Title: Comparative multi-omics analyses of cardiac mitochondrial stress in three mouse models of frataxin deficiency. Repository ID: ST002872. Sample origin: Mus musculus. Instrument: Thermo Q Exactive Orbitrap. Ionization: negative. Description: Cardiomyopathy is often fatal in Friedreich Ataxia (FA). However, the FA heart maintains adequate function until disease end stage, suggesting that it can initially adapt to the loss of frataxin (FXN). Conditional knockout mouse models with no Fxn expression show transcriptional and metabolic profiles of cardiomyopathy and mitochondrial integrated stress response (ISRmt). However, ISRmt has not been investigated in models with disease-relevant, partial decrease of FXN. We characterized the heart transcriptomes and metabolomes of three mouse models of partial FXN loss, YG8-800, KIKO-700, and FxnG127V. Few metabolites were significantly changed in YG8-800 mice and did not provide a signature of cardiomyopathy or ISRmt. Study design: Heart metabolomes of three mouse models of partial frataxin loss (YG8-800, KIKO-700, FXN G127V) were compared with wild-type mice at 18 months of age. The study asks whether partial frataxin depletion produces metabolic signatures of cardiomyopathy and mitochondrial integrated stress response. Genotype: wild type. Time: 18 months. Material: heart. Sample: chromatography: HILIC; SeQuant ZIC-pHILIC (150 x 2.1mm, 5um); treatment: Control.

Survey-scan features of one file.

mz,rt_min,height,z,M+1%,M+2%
96.995,13.21,2.6e4,-,-,-
122.025,13.24,1.9e5,-,-,-
237.981,13.24,9.9e4,-,-,-
351.037,13.24,5.8e4,-,-,-
372.932,13.24,5.2e4,-,-,-
139.999,13.24,2.8e4,-,-,-
330.060,13.24,2.7e4,-,-,-
238.977,13.26,3.8e5,-,-,-
252.973,13.26,3.2e5,-,-,-
350.950,13.26,1.5e5,-,-,-
241.012,13.26,1.1e5,-,-,-
686.123,13.26,6.5e4,-,-,-
154.051,13.26,5.4e4,-,-,-
126.056,13.26,4.3e4,-,-,-
352.926,13.26,4.0e4,-,-,-
114.999,13.26,4.0e4,-,-,-
159.011,13.26,3.4e4,-,-,-
289.018,13.28,1.9e5,-,-,-
72.993,13.28,1.6e5,-,-,-
115.000,13.28,9.5e4,-,-,-
232.940,13.28,9.0e4,-,-,-
267.036,13.28,8.7e4,-,-,-
215.017,13.28,8.0e4,-,-,-
134.012,13.28,6.7e4,-,-,-
342.558,13.28,6.2e4,-,-,-
470.909,13.28,4.8e4,-,-,-
448.927,13.28,3.2e4,-,-,-
129.092,13.28,3.1e4,-,-,-
143.021,13.28,2.9e4,-,-,-
266.968,13.30,1.0e5,-,-,-
171.103,13.30,6.7e4,-,-,-
579.987,13.30,6.2e4,-,-,-
466.935,13.30,5.4e4,-,-,-
161.006,13.30,5.3e4,-,-,-
132.643,13.30,5.1e4,-,-,-
154.996,13.30,3.7e4,-,-,-
408.977,13.30,3.7e4,-,-,-
268.916,13.30,3.5e4,-,-,-
140.072,13.30,3.3e4,-,-,-
344.102,13.30,3.3e4,-,-,-
558.005,13.32,4.7e4,-,-,-
131.071,13.32,4.6e4,-,-,-
133.388,13.32,4.2e4,-,-,-
464.947,13.32,3.9e4,-,-,-
133.022,13.34,2.8e5,1,11,48
460.028,13.34,2.3e5,1,11,-
133.031,13.34,1.3e5,-,-,-
349.022,13.34,8.7e4,-,-,-
122.033,13.34,3.8e4,-,-,-
133.005,13.36,1.6e5,-,-,-
476.958,13.36,8.1e4,-,-,-
303.012,13.36,7.6e4,-,-,-
378.981,13.36,4.9e4,-,-,-
232.046,13.36,3.9e4,-,-,-
482.009,13.36,3.5e4,-,-,-
233.155,13.38,6.6e4,-,-,-
132.947,13.38,4.9e4,-,-,-
187.098,13.38,4.2e4,-,-,-
173.082,13.38,3.3e4,-,-,-
384.034,13.38,3.2e4,-,-,-
869.046,13.40,6.3e4,-,-,-
401.030,13.40,5.4e4,-,-,-
115.009,13.40,3.6e4,-,-,-
454.976,13.42,1.1e5,-,-,-
622.080,13.42,8.2e4,-,-,-
127.003,13.42,8.1e4,-,-,-
236.988,13.42,6.4e4,-,-,-
429.020,13.42,5.8e4,-,-,-
341.025,13.42,5.0e4,-,-,-
364.082,13.42,4.2e4,-,-,-
171.139,13.42,4.1e4,-,-,-
182.010,13.42,3.2e4,-,-,-
113.061,13.42,2.8e4,-,-,-
169.051,13.42,2.6e4,-,-,-
393.044,13.44,2.3e5,-,-,-
535.037,13.44,1.4e5,1,18,-
316.954,13.44,7.2e4,-,-,-
199.001,13.44,6.6e4,-,-,-
202.026,13.44,6.0e4,-,-,-
788.000,13.44,5.9e4,-,-,-
231.015,13.44,4.1e4,-,-,-
312.464,13.46,1.4e5,2,32,-
212.980,13.46,1.3e5,-,-,-
203.023,13.46,8.7e4,-,-,-
358.027,13.46,5.2e4,-,-,-
604.969,13.46,4.7e4,-,-,-
178.051,13.46,4.6e4,-,-,-
321.481,13.46,4.0e4,-,-,-
885.972,13.46,3.9e4,-,-,-
137.941,13.46,3.7e4,-,-,-
825.078,13.46,3.4e4,-,-,-
137.987,13.46,3.1e4,-,-,-
154.026,13.46,2.7e4,-,-,-
105.019,13.48,3.9e5,1,5,-
264.474,13.48,3.0e5,-,-,-
766.018,13.48,2.6e5,1,20,-
294.484,13.48,1.7e5,2,20,-
170.997,13.48,1.6e5,-,-,-
358.948,13.48,1.0e5,-,-,-
115.008,13.48,8.5e4,-,-,-
536.068,13.48,7.0e4,-,-,-
416.966,13.48,6.9e4,-,-,-
217.003,13.48,6.6e4,-,-,-
311.469,13.48,6.4e4,-,-,-
166.975,13.48,5.7e4,-,-,-
247.166,13.48,5.5e4,-,-,-
158.925,13.48,5.4e4,-,-,-
281.464,13.48,5.1e4,-,-,-
197.895,13.48,4.7e4,-,-,-
382.550,13.48,4.4e4,-,-,-
234.941,13.48,4.1e4,-,-,-
259.034,13.48,3.7e4,-,-,-
115.036,13.48,3.5e4,-,-,-
182.997,13.48,3.3e4,-,-,-
467.045,13.50,9.7e4,-,-,-
393.490,13.50,6.1e4,-,-,-
126.500,13.50,4.4e4,-,-,-
96.960,13.50,4.2e4,-,-,-
177.004,13.50,4.2e4,-,-,-
609.961,13.50,3.9e4,-,-,-
646.988,13.50,3.4e4,-,-,-
781.459,13.50,2.9e4,-,-,-
163.018,13.50,2.6e4,-,-,-
252.491,13.53,3.9e5,-,-,-
603.966,13.53,3.6e5,-,-,-
527.971,13.53,2.8e5,1,11,-
516.973,13.53,2.5e5,2,41,-
314.019,13.53,2.0e5,-,-,-
250.973,13.53,1.2e5,-,-,-
274.003,13.53,7.5e4,-,-,-
175.025,13.53,7.0e4,-,-,-
663.025,13.53,5.1e4,-,-,-
576.952,13.53,5.0e4,-,-,-
264.976,13.53,4.7e4,-,-,-
627.929,13.53,2.9e4,-,-,-
528.462,13.53,2.6e4,-,-,-
136.964,13.55,1.5e5,-,-,-
565.960,13.55,8.8e4,-,-,-
432.558,13.55,6.7e4,-,-,-
349.054,13.55,6.0e4,-,-,-
428.027,13.55,5.1e4,-,-,-
252.992,13.55,4.7e4,-,-,-
136.991,13.55,4.4e4,-,-,-
135.024,13.55,4.1e4,-,-,-
138.031,13.55,3.9e4,-,-,-
626.935,13.55,3.8e4,-,-,-
298.913,13.55,3.7e4,-,-,-
177.032,13.55,3.3e4,-,-,-
770.471,13.55,2.9e4,-,-,-
179.056,13.55,2.6e4,-,-,-
625.948,13.57,2.2e5,-,-,-
387.081,13.57,9.7e4,-,-,-
723.920,13.57,6.0e4,-,-,-
485.102,13.57,5.2e4,-,-,-
701.942,13.57,4.9e4,-,-,-
583.966,13.57,3.1e4,-,-,-
152.047,13.57,3.1e4,-,-,-
169.025,13.57,2.6e4,-,-,-
296.008,13.59,1.0e5,-,-,-
165.019,13.59,7.1e4,-,-,-
208.028,13.59,6.6e4,-,-,-
262.003,13.59,5.4e4,-,-,-
256.902,13.59,3.2e4,-,-,-
645.922,13.59,2.6e4,-,-,-
139.007,13.59,2.5e4,-,-,-
280.013,13.61,2.5e5,1,10,-
542.928,13.61,5.2e4,-,-,-
620.022,13.61,4.8e4,-,-,-
146.013,13.61,3.5e4,-,-,-
122.976,13.61,3.3e4,-,-,-
78.957,13.61,3.2e4,-,-,-
402.973,13.61,3.2e4,-,-,-
236.903,13.61,3.0e4,-,-,-
635.016,13.61,2.7e4,-,-,-
480.972,13.63,1.1e5,-,-,-
625.186,13.63,4.4e4,-,-,-
139.999,13.63,2.5e4,-,-,-
500.972,13.65,2.5e5,1,11,-
424.977,13.65,4.6e4,-,-,-
410.564,13.65,4.3e4,-,-,-
135.024,13.67,1.1e5,-,-,-
840.045,13.67,1.0e5,1,25,-
744.074,13.67,5.9e4,-,-,-
314.880,13.67,4.3e4,-,-,-
764.050,13.67,3.4e4,-,-,-
177.047,13.67,2.9e4,-,-,-
619.003,13.67,2.8e4,-,-,-
862.026,13.67,2.7e4,-,-,-
304.982,13.69,6.2e4,-,-,-
564.063,13.69,5.6e4,-,-,-
138.031,13.69,3.8e4,-,-,-
161.036,13.69,3.6e4,-,-,-
207.024,13.69,3.5e4,-,-,-
364.082,13.69,2.8e4,-,-,-
122.025,13.71,1.9e5,-,-,-
135.034,13.71,1.0e5,-,-,-
390.955,13.71,7.9e4,-,-,-
135.071,13.71,4.5e4,-,-,-
135.037,13.71,4.5e4,-,-,-
522.954,13.71,3.8e4,-,-,-
620.931,13.71,3.3e4,-,-,-
221.984,13.71,3.3e4,-,-,-
481.051,13.71,2.8e4,-,-,-
127.004,13.73,7.1e4,-,-,-
318.094,13.73,2.8e4,-,-,-
349.022,13.73,2.7e4,-,-,-
415.037,13.76,2.2e5,1,13,-
346.948,13.76,1.2e5,-,-,-
238.003,13.76,1.0e5,-,-,-
422.026,13.76,1.0e5,-,-,-
304.992,13.76,8.3e4,-,-,-
412.882,13.76,4.3e4,-,-,-
326.973,13.76,4.1e4,-,-,-
647.929,13.76,3.7e4,-,-,-
150.001,13.76,3.5e4,-,-,-
364.958,13.76,3.0e4,-,-,-
175.036,13.76,2.7e4,-,-,-
328.937,13.78,9.8e4,-,-,-
306.940,13.78,6.4e4,-,-,-
228.996,13.78,5.0e4,-,-,-
745.904,13.78,2.9e4,-,-,-
456.993,13.78,2.7e4,-,-,-
166.018,13.80,1.2e5,-,-,-
314.906,13.80,1.0e5,-,-,-
344.987,13.80,9.4e4,-,-,-
310.988,13.80,6.6e4,-,-,-
272.000,13.80,4.9e4,-,-,-
388.966,13.80,3.7e4,-,-,-
288.084,13.82,5.5e4,-,-,-
392.077,13.82,4.0e4,-,-,-
243.062,13.82,3.2e4,-,-,-
404.014,13.84,1.2e5,-,-,-
261.073,13.84,9.5e4,-,-,-
226.003,13.84,2.8e4,-,-,-
169.087,13.84,2.6e4,-,-,-
282.029,13.88,1.5e5,-,-,-
569.551,13.88,2.9e4,-,-,-
307.080,13.88,2.5e4,-,-,-
484.028,13.91,2.0e5,1,16,-
189.124,13.91,7.8e4,-,-,-
127.004,13.91,7.2e4,-,-,-
219.051,13.91,4.1e4,-,-,-
709.122,13.93,2.7e5,1,26,11
338.067,13.93,1.7e5,1,12,-
731.104,13.93,1.4e5,1,27,-
168.005,13.93,3.2e4,-,-,-
633.127,13.95,2.7e5,1,24,11
306.067,13.95,2.5e5,2,29,-
247.057,13.95,1.3e5,-,-,-
236.988,13.95,3.0e4,-,-,-
146.046,13.97,3.0e5,1,7,-
152.002,13.97,2.5e5,-,-,-
190.036,13.97,1.9e5,-,-,-
829.081,13.97,4.5e4,-,-,-
655.109,13.97,4.4e4,-,-,-
753.086,13.97,3.8e4,-,-,-
304.079,13.97,3.4e4,-,-,-
229.047,13.97,3.2e4,-,-,-
254.991,13.99,1.5e5,-,-,-
797.138,13.99,5.7e4,-,-,-
184.976,13.99,4.1e4,-,-,-
381.985,14.03,2.0e5,-,-,-
184.994,14.03,5.0e4,-,-,-
351.975,14.03,3.8e4,-,-,-
252.952,14.03,3.1e4,-,-,-
340.968,14.06,3.0e5,-,-,-
362.997,14.06,1.4e5,-,-,-
322.958,14.06,3.7e4,-,-,-
347.002,14.06,3.3e4,-,-,-
222.008,14.06,2.8e4,-,-,-
395.023,14.08,1.3e5,-,-,-
377.013,14.08,1.3e5,-,-,-
304.945,14.08,8.9e4,-,-,-
232.952,14.08,8.9e4,-,-,-
394.924,14.08,8.1e4,-,-,-
400.993,14.08,7.3e4,-,-,-
342.929,14.08,7.2e4,-,-,-
402.921,14.08,5.7e4,-,-,-
326.927,14.08,4.0e4,-,-,-
412.935,14.08,3.5e4,-,-,-
177.032,14.08,3.0e4,-,-,-
319.007,14.08,3.0e4,-,-,-
652.046,14.08,2.8e4,-,-,-
254.901,14.08,2.7e4,-,-,-
262.963,14.10,3.4e5,-,-,-
118.999,14.10,3.1e5,-,-,-
284.911,14.10,1.8e5,1,12,-
206.968,14.10,1.3e5,-,-,-
306.908,14.10,6.6e4,-,-,-
403.556,14.10,5.6e4,2,48,-
402.896,14.10,2.9e4,-,-,-
424.904,14.10,2.8e4,-,-,-
226.942,14.12,2.9e5,-,-,-
324.919,14.12,1.5e5,-,-,-
340.940,14.12,1.1e5,-,-,-
127.004,14.12,6.1e4,-,-,-
325.520,14.12,4.3e4,-,-,-
602.090,14.12,3.7e4,-,-,-
287.963,14.12,3.2e4,-,-,-
310.930,14.12,2.9e4,-,-,-
206.031,14.12,2.6e4,-,-,-
149.009,14.14,8.4e4,-,-,-
366.937,14.14,7.1e4,-,-,-
118.918,14.14,3.9e4,-,-,-
282.954,14.14,2.8e4,-,-,-
288.960,14.16,1.1e5,-,-,-
235.046,14.16,6.3e4,-,-,-
308.058,14.16,5.1e4,-,-,-
178.973,14.19,3.2e5,-,-,-
236.024,14.19,1.3e5,-,-,-
246.062,14.19,8.4e4,-,-,-
161.009,14.19,3.4e4,-,-,-
197.895,14.19,3.3e4,-,-,-
135.026,14.19,2.7e4,-,-,-
240.018,14.21,8.6e4,-,-,-
312.008,14.21,7.2e4,-,-,-
298.932,14.21,5.7e4,-,-,-
336.888,14.21,5.4e4,-,-,-
401.060,14.21,3.2e4,-,-,-
254.034,14.21,3.1e4,-,-,-
313.004,14.23,3.6e5,1,6,-
588.075,14.23,1.7e5,1,21,-
390.981,14.23,1.1e5,-,-,-
280.013,14.23,8.0e4,-,-,-
334.880,14.23,3.9e4,-,-,-
180.981,14.23,2.6e4,-,-,-
254.913,14.25,3.2e5,-,-,-
216.928,14.25,2.0e5,-,-,-
131.083,14.25,1.5e5,-,-,-
314.880,14.25,8.2e4,-,-,-
303.084,14.25,6.8e4,-,-,-
275.089,14.25,5.2e4,-,-,-
444.033,14.25,3.4e4,-,-,-
422.088,14.25,2.8e4,-,-,-
252.924,14.27,9.7e4,-,-,-
198.918,14.27,4.6e4,-,-,-
785.028,14.27,4.0e4,-,-,-
236.903,14.27,3.5e4,-,-,-
687.051,14.30,1.7e5,1,20,-
274.872,14.30,9.4e4,-,-,-
260.976,14.30,8.1e4,-,-,-
195.906,14.30,6.9e4,-,-,-
709.033,14.30,4.1e4,-,-,-
234.914,14.30,4.0e4,-,-,-
763.045,14.30,3.8e4,-,-,-
807.009,14.30,3.1e4,-,-,-
192.911,14.30,2.6e4,-,-,-
136.007,14.32,3.6e5,1,6,5
332.532,14.32,2.5e5,2,21,-
154.018,14.32,1.3e5,-,-,-
239.962,14.32,5.5e4,-,-,-
330.902,14.32,2.7e4,-,-,-
353.005,14.34,5.8e4,-,-,-
204.015,14.34,4.4e4,-,-,-
219.976,14.34,3.7e4,-,-,-
221.984,14.34,2.8e4,-,-,-
279.073,14.34,2.7e4,-,-,-
330.060,14.34,2.7e4,-,-,-
139.007,14.34,2.6e4,-,-,-
272.883,14.36,7.8e4,-,-,-
177.033,14.36,3.4e4,-,-,-
311.056,14.36,3.0e4,-,-,-
177.048,14.36,2.9e4,-,-,-
638.031,14.36,2.5e4,-,-,-
387.045,14.38,3.4e5,1,11,-
475.061,14.38,1.4e5,1,19,-
261.073,14.38,1.3e5,-,-,-
127.004,14.38,7.0e4,-,-,-
388.993,14.38,3.8e4,-,-,-
445.050,14.38,3.3e4,-,-,-
325.071,14.40,1.7e5,-,-,-
395.088,14.40,1.1e5,-,-,-
447.012,14.40,6.6e4,-,-,-
579.143,14.40,4.4e4,-,-,-
262.953,14.40,4.3e4,-,-,-
318.512,14.40,4.3e4,-,-,-
409.027,14.40,3.7e4,-,-,-
429.001,14.40,3.5e4,-,-,-
112.955,14.40,2.9e4,-,-,-
168.981,14.43,8.7e4,-,-,-
150.001,14.43,3.5e4,-,-,-
116.983,14.45,8.5e4,-,-,-
228.921,14.45,6.7e4,-,-,-
311.049,14.45,4.6e4,-,-,-
208.947,14.45,3.5e4,-,-,-
210.972,14.47,1.9e5,-,-,-
288.950,14.47,1.8e5,-,-,-
186.965,14.47,1.3e5,-,-,-
132.995,14.47,5.5e4,-,-,-
270.939,14.47,4.3e4,-,-,-
287.953,14.47,4.2e4,-,-,-
209.976,14.47,4.0e4,-,-,-
366.927,14.47,3.2e4,-,-,-
595.063,14.47,2.7e4,-,-,-
190.967,14.47,2.6e4,-,-,-
247.057,14.49,2.5e5,-,-,-
322.930,14.49,1.0e5,-,-,-
546.075,14.49,7.5e4,2,41,-
229.047,14.49,5.0e4,-,-,-
352.968,14.51,7.8e4,-,-,-
